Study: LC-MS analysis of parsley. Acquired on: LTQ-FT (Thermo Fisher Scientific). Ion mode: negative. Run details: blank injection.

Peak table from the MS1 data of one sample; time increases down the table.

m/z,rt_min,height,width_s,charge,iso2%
736.6939,28.13,9.0e2,19,-,-
581.5820,28.17,1.4e3,21,-,-
526.1957,28.17,1.3e3,13,-,-
613.8960,28.17,9.9e2,24,-,-
480.4404,28.17,9.7e2,13,-,-
480.4553,28.22,8.8e2,27,-,-
613.9138,28.22,8.5e2,19,-,-
526.2015,28.35,1.1e3,14,-,-
613.9031,28.35,1.0e3,66,-,-
526.1896,28.45,9.2e2,22,-,-
649.9925,28.49,1.1e3,32,-,-
526.1806,28.54,9.3e2,19,-,-
650.0045,28.63,9.4e2,19,-,-
1381.2413,28.68,9.3e2,56,-,-
526.2012,28.72,1.4e3,49,-,-
690.6387,28.72,8.3e2,36,-,-
581.5715,28.77,9.8e2,7,-,-
526.1831,28.77,8.6e2,10,-,-
581.6038,28.84,1.4e3,35,-,-
526.2136,28.84,1.2e3,30,-,-
581.5946,28.94,1.3e3,35,-,-
526.2066,28.94,1.1e3,32,-,-
736.6795,28.97,9.1e2,46,-,-
650.0143,29.14,1.2e3,58,-,-
480.4530,29.18,8.6e2,28,-,-
650.0454,29.30,1.1e3,25,-,-
526.2386,29.35,9.9e2,19,-,-
581.6293,29.39,1.1e3,25,-,-
650.0586,29.39,9.9e2,17,-,-
581.6205,29.43,1.1e3,12,-,-
581.6072,29.55,1.6e3,14,-,-
526.2169,29.55,1.3e3,14,-,-
650.0332,29.55,1.3e3,27,-,-
480.4601,29.55,1.1e3,14,-,-
613.9179,29.55,1.0e3,12,-,-
736.7021,29.55,8.2e2,17,-,-
581.5788,29.63,1.3e3,28,-,-
480.4373,29.63,8.4e2,31,-,-
649.9978,29.68,1.2e3,26,-,-
613.8882,29.68,8.9e2,20,-,-
581.5582,29.71,1.3e3,13,-,-
526.1734,29.71,1.2e3,13,-,-
649.9803,29.71,1.2e3,13,-,-
736.6407,29.71,9.4e2,13,-,-
581.5975,29.89,1.3e3,18,-,-
526.2106,29.89,1.1e3,23,-,-
613.9065,29.89,9.3e2,16,-,-
526.2036,29.93,1.2e3,33,-,-
650.0181,29.93,1.1e3,21,-,-
480.4487,29.93,8.8e2,13,-,-
736.6858,29.93,8.1e2,19,-,-
526.1824,30.02,1.2e3,13,-,-
581.5693,30.15,1.3e3,26,-,-
649.9947,30.15,1.2e3,10,-,-
581.5793,30.19,1.4e3,17,-,-
526.1931,30.19,1.3e3,12,-,-
480.4353,30.19,9.6e2,10,-,-
690.6200,30.19,8.3e2,12,-,-
581.5897,30.23,1.4e3,33,-,-
650.0109,30.23,1.2e3,15,-,-
690.6329,30.23,8.0e2,31,-,-
613.8890,30.28,8.2e2,12,-,-
526.2100,30.48,1.3e3,59,-,-
650.0358,30.53,1.3e3,16,-,-
526.2272,30.53,1.3e3,16,-,-
613.9300,30.53,8.6e2,16,-,-
526.2194,30.57,1.1e3,26,-,-
613.9210,30.57,8.7e2,15,-,-
1381.2536,30.61,8.6e2,44,-,-
650.0575,30.70,9.7e2,15,-,-
581.6068,30.78,1.4e3,29,-,-
650.0251,30.78,1.3e3,19,-,-
480.4599,30.78,1.0e3,16,-,-
613.9103,30.78,9.2e2,44,-,-
690.6507,30.78,8.9e2,19,-,-
736.6959,30.83,8.2e2,42,-,-
581.5885,30.87,1.0e3,24,-,-
526.2010,30.87,9.7e2,24,-,-
650.0326,31.05,1.3e3,15,-,-
613.9202,31.05,8.7e2,18,-,-
1381.2744,31.05,8.2e2,34,-,-
690.6597,31.05,8.1e2,23,-,-
526.2184,31.13,1.2e3,47,-,-
581.6120,31.18,1.4e3,26,-,-
526.2239,31.18,1.2e3,26,-,-
650.0397,31.18,1.2e3,16,-,-
613.9295,31.18,8.6e2,16,-,-
480.4650,31.18,8.3e2,23,-,-
480.4493,31.22,9.1e2,96,-,-
650.0524,31.26,9.3e2,18,-,-
526.2344,31.26,8.4e2,25,-,-
581.6044,31.39,1.4e3,18,-,-
650.0184,31.39,1.2e3,57,-,-
736.6958,31.39,8.3e2,18,-,-
1105.0167,31.39,7.9e2,73,-,-
526.1979,31.47,1.2e3,12,-,-
736.6727,31.47,8.3e2,18,-,-
526.2091,31.56,1.2e3,76,-,-
581.5971,31.60,1.3e3,49,-,-
736.6862,31.60,8.5e2,85,-,-
480.4538,31.85,9.0e2,75,-,-
613.9078,31.85,8.6e2,35,-,-
690.6461,31.85,8.1e2,54,-,-
1381.2122,32.39,8.3e2,27,-,-
581.5880,32.56,1.4e3,69,-,-
526.1972,32.56,1.2e3,96,-,-
613.8865,32.74,9.8e2,34,-,-
581.5792,32.78,1.4e3,36,-,-
526.1920,32.78,1.2e3,47,-,-
736.6655,32.78,8.9e2,36,-,-
649.9949,32.82,1.2e3,36,-,-
480.4332,32.82,8.5e2,24,-,-
690.6271,32.82,8.2e2,41,-,-
1381.2097,32.91,8.8e2,28,-,-
690.6198,32.91,8.7e2,24,-,-
581.5680,32.95,1.3e3,21,-,-
649.9832,32.95,1.2e3,8,-,-
526.1825,32.95,1.1e3,30,-,-
613.8741,32.95,8.8e2,14,-,-
736.6466,32.95,8.2e2,16,-,-
526.2115,33.25,1.1e3,17,-,-
581.6070,33.29,1.3e3,13,-,-
526.2175,33.29,1.2e3,16,-,-
650.0300,33.29,1.1e3,23,-,-
613.9156,33.29,8.1e2,25,-,-
736.6965,33.29,8.1e2,33,-,-
480.4598,33.29,8.0e2,13,-,-
581.6233,33.34,1.2e3,18,-,-
736.6831,33.47,8.3e2,11,-,-
581.5767,33.56,1.5e3,19,-,-
480.4354,33.56,9.9e2,21,-,-
650.0031,33.61,1.3e3,23,-,-
552.5051,33.61,8.2e2,23,-,-
581.5846,33.77,1.5e3,37,-,-
480.4430,33.77,9.7e2,26,-,-
690.6267,33.77,8.9e2,29,-,-
1381.2225,33.77,8.7e2,14,-,-
552.5157,33.85,8.2e2,49,-,-
650.0181,33.99,1.3e3,39,-,-
581.6059,34.03,1.1e3,26,-,-
650.0291,34.03,1.1e3,26,-,-
690.6546,34.03,8.0e2,31,-,-
526.2148,34.07,1.0e3,29,-,-
613.9172,34.07,9.0e2,29,-,-
736.6890,34.07,8.6e2,29,-,-
1381.2757,34.07,8.0e2,34,-,-
581.6209,34.16,1.1e3,8,-,-
526.2297,34.16,8.5e2,18,-,-
581.6136,34.21,8.9e2,31,-,-
650.0035,34.47,1.1e3,15,-,-
480.4368,34.47,7.9e2,15,-,-
1381.2199,34.58,9.0e2,13,-,-
581.5853,34.63,1.4e3,44,-,-
526.1972,34.63,1.3e3,41,-,-
480.4429,34.63,8.5e2,10,-,-
581.6037,34.76,8.2e2,16,-,-
581.5949,34.80,1.5e3,16,-,-
526.2047,34.80,1.4e3,18,-,-
613.9038,34.80,1.0e3,26,-,-
480.4488,34.80,1.0e3,18,-,-
690.6399,34.80,8.5e2,30,-,-
581.5764,34.97,1.5e3,16,-,-
526.1892,34.97,1.4e3,16,-,-
649.9953,34.97,1.2e3,16,-,-
480.4350,34.97,1.0e3,13,-,-
613.8852,34.97,9.8e2,16,-,-
1381.2100,34.97,9.1e2,49,-,-
736.6587,34.97,9.0e2,16,-,-
650.0033,35.02,1.2e3,15,-,-
736.6688,35.02,9.3e2,36,-,-
613.8935,35.02,8.9e2,41,-,-
480.4410,35.06,9.8e2,13,-,-
581.6054,35.20,1.2e3,15,-,-
526.2150,35.20,1.1e3,15,-,-
526.1799,35.32,1.1e3,12,-,-
736.6404,35.32,8.4e2,18,-,-
1381.2589,35.36,8.5e2,25,-,-
480.4512,35.36,8.0e2,54,-,-
526.1902,35.40,1.1e3,10,-,-
581.5995,35.44,1.2e3,20,-,-
736.6654,35.53,8.2e2,26,-,-
480.4381,35.53,8.1e2,20,-,-
1381.2390,35.70,8.8e2,21,-,-
581.6074,35.75,1.4e3,13,-,-
526.2164,35.75,1.3e3,11,-,-
613.9207,35.75,9.5e2,15,-,-
650.0141,35.79,1.1e3,26,-,-
736.6800,35.79,8.6e2,51,-,-
690.6372,35.79,8.1e2,41,-,-
526.1773,35.92,8.3e2,23,-,-
581.5625,35.92,8.3e2,16,-,-
649.9995,36.00,1.1e3,23,-,-
649.9867,36.00,8.4e2,41,-,-
736.6658,36.00,8.3e2,39,-,-
650.0259,36.18,1.2e3,10,-,-
526.2153,36.18,1.2e3,21,-,-
526.2004,36.35,1.2e3,23,-,-
581.5905,36.39,1.2e3,21,-,-
613.9001,36.39,8.1e2,34,-,-
480.4450,36.43,9.1e2,36,-,-
